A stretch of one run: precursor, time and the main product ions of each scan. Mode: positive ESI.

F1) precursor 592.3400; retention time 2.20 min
MZ | I(rel)
----- | -----
59.063 | 6
60.065 | 1
120.092 | 1
265.222 | 1
277.215 | 3
279.236 | 5
281.237 | 1
295.193 | 3
295.210 | 2
317.248 | 1
339.252 | 1
339.272 | 1
340.248 | 1
340.269 | 2
443.343 | 1
447.351 | 2
461.357 | 3
470.013 | 1
475.384 | 2
495.055 | 1
495.080 | 1
511.196 | 1
521.424 | 1
521.449 | 2
531.275 | 1
532.250 | 1
533.261 | 3
539.441 | 4
551.141 | 2
551.428 | 3
551.457 | 1
557.460 | 26
575.400 | 1
575.465 | 18
590.449 | 3
592.337 | 100

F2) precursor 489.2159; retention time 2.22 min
MZ | I(rel)
----- | -----
147.020 | 13
175.017 | 4
241.063 | 4
254.981 | 2
321.028 | 47
377.093 | 100
433.153 | 42
489.213 | 96

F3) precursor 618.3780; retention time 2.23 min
MZ | I(rel)
----- | -----
88.113 | 20
119.086 | 1
339.254 | 1
531.286 | 1
558.364 | 1
558.434 | 1
558.451 | 1
600.448 | 1
601.392 | 1
616.526 | 1
618.377 | 100

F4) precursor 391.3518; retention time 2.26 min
MZ | I(rel)
----- | -----
59.063 | 8
71.088 | 4
121.027 | 4
149.023 | 100
167.032 | 13
261.147 | 2
279.154 | 9
391.353 | 22

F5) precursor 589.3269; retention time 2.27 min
MZ | I(rel)
----- | -----
59.063 | 11
531.273 | 1
589.327 | 100

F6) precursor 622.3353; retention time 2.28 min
MZ | I(rel)
----- | -----
104.107 | 3
162.945 | 2
184.070 | 2
240.102 | 1
282.037 | 1
319.200 | 1
323.220 | 1
447.215 | 2
459.215 | 5
503.244 | 2
506.290 | 7
506.360 | 1
546.347 | 1
546.373 | 1
548.254 | 1
562.319 | 8
562.431 | 1
569.470 | 1
587.422 | 1
587.456 | 2
587.480 | 1
604.452 | 1
605.436 | 5
622.339 | 100

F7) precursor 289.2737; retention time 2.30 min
MZ | I(rel)
----- | -----
81.071 | 12
84.093 | 2
89.058 | 5
95.085 | 20
107.069 | 8
135.116 | 15
191.179 | 100
227.078 | 16
247.105 | 4
254.221 | 12
271.239 | 17
272.223 | 9

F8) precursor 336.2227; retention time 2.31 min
MZ | I(rel)
----- | -----
150.024 | 5
151.102 | 2
193.107 | 7
253.152 | 5
295.194 | 100
313.196 | 3
319.275 | 7
319.296 | 3
336.222 | 14

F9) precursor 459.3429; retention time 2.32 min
MZ | I(rel)
----- | -----
59.063 | 4
83.005 | 3
279.220 | 46
295.176 | 4
298.205 | 4
301.142 | 32
301.206 | 15
321.227 | 2
339.242 | 25
339.271 | 9
339.286 | 3
339.311 | 4
377.255 | 2
377.281 | 12
399.159 | 3
399.194 | 5
399.243 | 4
399.294 | 27
399.323 | 12
399.341 | 2
417.259 | 2
424.378 | 10
441.333 | 2
442.323 | 8
459.345 | 100

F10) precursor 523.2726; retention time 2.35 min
MZ | I(rel)
----- | -----
59.062 | 11
86.099 | 2
104.107 | 5
119.079 | 1
125.001 | 4
184.074 | 30
185.076 | 7
203.182 | 2
223.147 | 3
235.151 | 2
249.250 | 1
321.267 | 4
341.305 | 2
357.316 | 2
365.258 | 1
373.294 | 1
373.313 | 1
407.314 | 2
407.393 | 1
447.290 | 1
459.418 | 5
463.326 | 3
465.213 | 2
469.417 | 2
487.406 | 7
487.437 | 3
505.347 | 8
505.424 | 36
506.357 | 15
506.379 | 8
523.275 | 100

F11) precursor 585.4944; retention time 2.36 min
MZ | I(rel)
----- | -----
89.060 | 15
133.085 | 29
134.088 | 9
177.111 | 19
178.116 | 7
221.136 | 7
283.170 | 4
327.205 | 4
328.200 | 4
371.227 | 85
372.229 | 100
465.329 | 5
509.369 | 5
526.378 | 12
527.380 | 62
554.332 | 6
554.841 | 5
568.454 | 32

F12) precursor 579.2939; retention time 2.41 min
MZ | I(rel)
----- | -----
184.074 | 2
301.079 | 2
301.141 | 100
524.369 | 8
524.399 | 3
561.477 | 7
561.510 | 2
579.295 | 31

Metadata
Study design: Untargeted lipidomics compares hepatic lipid profiles of wild type and knockout mice fed a high fat diet for 10 weeks. Each sample pooled liver tissue from three mice of the same group.
Sample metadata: method: QTOF positive mode; run type: pooled QC
Data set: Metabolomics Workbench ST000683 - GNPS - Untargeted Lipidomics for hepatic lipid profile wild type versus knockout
